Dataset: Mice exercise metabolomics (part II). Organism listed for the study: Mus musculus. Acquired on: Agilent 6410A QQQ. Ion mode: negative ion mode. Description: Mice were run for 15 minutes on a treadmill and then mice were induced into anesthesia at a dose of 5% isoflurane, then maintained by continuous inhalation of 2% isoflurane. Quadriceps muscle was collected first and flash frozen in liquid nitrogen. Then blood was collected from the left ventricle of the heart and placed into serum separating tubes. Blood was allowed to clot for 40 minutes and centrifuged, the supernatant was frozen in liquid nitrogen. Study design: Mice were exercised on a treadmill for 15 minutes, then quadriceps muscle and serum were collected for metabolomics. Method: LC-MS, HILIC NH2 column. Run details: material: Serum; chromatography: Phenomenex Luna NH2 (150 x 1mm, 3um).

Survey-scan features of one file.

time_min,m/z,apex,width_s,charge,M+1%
17.14,546.956,1.7e3,21,-,-
17.14,539.877,1.5e3,17,-,-
17.14,330.872,1.4e3,12,-,-
17.16,216.930,5.3e3,20,-,-
17.16,170.904,2.0e3,18,-,-
17.16,118.954,1.9e3,25,-,-
17.16,352.857,1.9e3,20,-,-
17.16,330.878,1.7e3,10,-,-
17.16,190.895,1.4e3,19,-,-
17.18,134.928,3.4e3,23,-,-
17.18,198.920,2.5e3,22,-,-
17.18,412.029,2.3e3,22,-,-
17.18,234.906,1.3e3,12,-,-
17.18,719.837,1.3e3,12,-,-
17.19,194.948,4.6e3,19,-,-
17.19,176.939,3.7e3,20,-,-
17.19,273.075,1.6e3,6,-,-
17.21,96.973,3.3e3,20,-,-
17.21,356.992,2.5e3,58,-,-
17.21,621.874,1.6e3,17,-,-
17.23,697.859,2.8e3,14,1,23
17.23,621.867,1.9e3,13,-,-
17.23,735.818,1.7e3,19,-,-
17.23,653.815,1.6e3,11,-,-
17.23,675.860,1.4e3,7,-,-
17.24,713.832,2.3e3,14,-,-
17.24,519.884,1.9e3,22,-,-
17.24,203.104,1.5e3,19,-,-
17.24,450.975,1.5e3,6,-,-
17.24,583.912,1.5e3,13,3,55
17.24,583.248,1.4e3,17,1,58
17.24,523.896,1.3e3,22,-,-
17.26,599.889,4.5e3,18,1,24
17.26,615.861,4.5e3,15,1,16
17.26,637.844,3.1e3,8,-,-
17.26,793.983,2.4e3,17,-,-
17.26,503.911,1.8e3,24,-,-
17.26,583.918,1.5e3,12,3,53
17.26,869.893,1.3e3,17,-,-
17.28,485.942,3.0e3,27,-,-
17.28,982.844,2.1e3,12,-,-
17.28,413.026,1.7e3,14,-,-
17.28,575.847,1.5e3,42,-,-
17.28,998.817,1.4e3,11,-,-
17.28,405.024,1.4e3,9,-,-
17.28,419.928,1.4e3,9,-,-
17.29,922.897,2.4e3,5,-,-
17.29,944.886,2.2e3,10,-,-
17.29,539.871,2.0e3,19,-,-
17.29,900.840,1.8e3,15,-,-
17.29,154.978,1.6e3,9,-,-
17.29,778.009,1.6e3,17,1,53
17.29,389.057,1.5e3,9,-,-
17.31,824.935,6.4e3,13,1,28
17.31,862.889,6.4e3,14,1,26
17.31,808.961,6.0e3,13,1,40
17.31,325.994,4.3e3,22,1,22
17.31,299.008,3.9e3,20,-,-
17.31,159.116,3.3e3,14,-,-
17.31,756.023,3.0e3,17,-,-
17.31,227.996,2.9e3,16,-,-
17.31,830.942,2.4e3,13,-,-
17.31,815.962,1.9e3,14,-,-
17.31,900.847,1.8e3,13,1,32
17.31,156.933,1.3e3,10,-,-
17.33,786.968,5.5e3,15,1,29
17.33,255.018,4.7e3,19,-,-
17.33,247.094,4.1e3,15,-,-
17.33,884.871,3.2e3,16,1,33
17.33,140.965,2.9e3,27,-,-
17.33,674.032,2.9e3,27,1,29
17.33,831.940,2.5e3,17,-,-
17.33,868.896,2.1e3,16,-,-
17.33,1191.916,1.7e3,12,1,50
17.33,184.953,1.6e3,19,-,-
17.33,212.037,1.6e3,21,-,-
17.33,187.074,1.5e3,10,-,-
17.33,239.997,1.4e3,17,-,-
17.33,225.979,1.4e3,12,-,-
17.33,966.975,1.4e3,23,-,-
17.34,256.027,4.9e3,17,-,-
17.34,171.501,4.1e3,15,2,16
17.34,1093.945,3.8e3,14,1,44
17.34,660.054,3.4e3,21,-,-
17.34,1109.918,2.7e3,15,1,44
17.34,199.978,2.2e3,20,-,-
17.34,156.024,1.9e3,27,-,-
17.34,157.112,1.7e3,13,-,-
17.34,258.007,1.3e3,19,-,-
17.36,383.959,6.4e3,28,1,16
17.36,1055.989,5.5e3,12,1,49
17.36,1025.038,1.6e3,14,1,72
17.36,211.029,1.3e3,13,-,-
17.38,300.015,3.8e3,21,1,21
17.38,1003.056,3.6e3,14,1,47
17.38,805.970,2.8e3,30,-,-
17.38,1078.968,1.6e3,17,1,46
17.38,198.969,1.3e3,10,-,-
17.38,225.981,1.3e3,11,-,-
17.38,210.021,1.3e3,9,-,-
